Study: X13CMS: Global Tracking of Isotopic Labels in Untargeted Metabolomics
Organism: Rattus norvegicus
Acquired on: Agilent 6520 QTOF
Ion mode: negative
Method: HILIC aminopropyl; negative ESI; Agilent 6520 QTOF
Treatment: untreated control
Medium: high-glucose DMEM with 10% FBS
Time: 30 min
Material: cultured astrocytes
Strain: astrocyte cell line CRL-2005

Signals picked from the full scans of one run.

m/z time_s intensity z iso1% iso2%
1142.990 928 6.4e3 - - -
826.509 928 5.3e3 2 110 -
1196.000 928 5.3e3 - - -
1300.975 928 3.3e3 - - -
1441.984 928 3.3e3 - - -
1366.974 928 2.9e3 - - -
1330.998 928 2.5e3 - - -
1002.028 929 1.1e4 - - -
1113.010 929 8.1e3 - - -
1346.990 929 5.1e3 - - -
973.002 929 4.1e3 - - -
1388.980 929 3.4e3 1 65 -
1249.002 929 3.4e3 - - -
1237.515 929 2.9e3 - - -
744.502 929 2.8e3 - - -
1569.954 929 2.4e3 - - -
949.012 930 1.3e4 - - -
920.530 930 6.7e3 - - -
1072.513 930 6.3e3 2 111 -
1148.990 930 5.3e3 - - -
1225.989 930 3.2e3 - - -
879.527 931 6.8e3 - - -
1031.514 931 6.8e3 1 67 -
1125.531 931 4.7e3 - - -
1416.970 931 3.1e3 - - -
1377.976 931 3.0e3 - - -
1306.491 931 3.0e3 - - -
1522.983 931 3.0e3 - - -
337.233 931 2.8e3 - - -
962.036 932 1.1e4 - - -
1084.027 932 8.9e3 - - -
1289.017 932 5.9e3 - - -
1276.996 932 5.8e3 1 79 -
1224.495 932 4.1e3 - - -
1214.980 932 2.5e3 - - -
1100.995 933 1.4e4 1 66 -
1125.033 933 1.3e4 1 43 -
1265.990 933 6.9e3 1 64 -
1195.003 933 6.4e3 - - -
897.500 933 4.9e3 - - -
1347.987 933 4.8e3 1 68 -
1335.969 933 4.6e3 - - -
1254.478 933 4.0e3 - - -
1236.512 933 3.6e3 - - -
1248.529 933 2.9e3 - - -
1289.536 933 2.9e3 - - -
1156.010 933 2.8e3 - - -
1412.993 933 2.4e3 - - -
1044.033 934 8.2e3 - - -
990.514 934 7.5e3 - - -
838.523 934 4.6e3 - - -
1371.021 934 4.0e3 - - -
284.266 934 3.6e3 - - -
1394.971 934 3.3e3 - - -
1277.531 934 3.3e3 1 80 -
1503.972 934 2.6e3 - - -
1178.001 934 2.6e3 - - -
1308.995 934 2.4e3 - - -
1114.006 935 6.0e3 - - -
881.031 935 5.2e3 - - -
1085.016 935 4.0e3 - - -
1061.996 935 3.6e3 - - -
839.010 935 3.5e3 - - -
1136.999 935 3.5e3 - - -
389.111 935 3.3e3 - - -
1196.519 935 3.3e3 - - -
1212.477 935 3.2e3 - - -
1307.504 935 3.0e3 - - -
1372.000 935 2.7e3 - - -
1464.973 935 2.7e3 - - -
1500.972 935 2.6e3 - - -
1031.012 936 1.2e4 - - -
1166.022 936 5.9e3 - - -
1154.513 936 4.8e3 2 99 -
809.002 936 3.9e3 - - -
130.084 936 3.1e3 - - -
1534.990 936 2.6e3 - - -
1400.991 936 2.6e3 - - -
1033.017 936 2.6e3 - - -
1486.972 936 2.6e3 - - -
1002.530 937 6.4e3 - - -
1223.988 937 6.0e3 - - -
1014.014 937 4.1e3 - - -
1428.985 937 3.8e3 - - -
1266.487 937 3.7e3 - - -
1218.990 937 3.6e3 - - -
1453.004 937 3.3e3 - - -
718.038 937 3.0e3 - - -
786.512 937 2.7e3 - - -
1243.976 937 2.6e3 - - -
1078.468 937 2.5e3 - - -
1264.993 938 7.7e3 - - -
1195.521 938 4.4e3 - - -
1306.984 938 4.4e3 - - -
1284.973 938 3.3e3 - - -
990.016 939 1.2e4 - - -
896.987 939 8.3e3 1 41 -
1208.019 939 4.0e3 - - -
1055.001 939 3.7e3 - - -
910.026 939 2.9e3 - - -
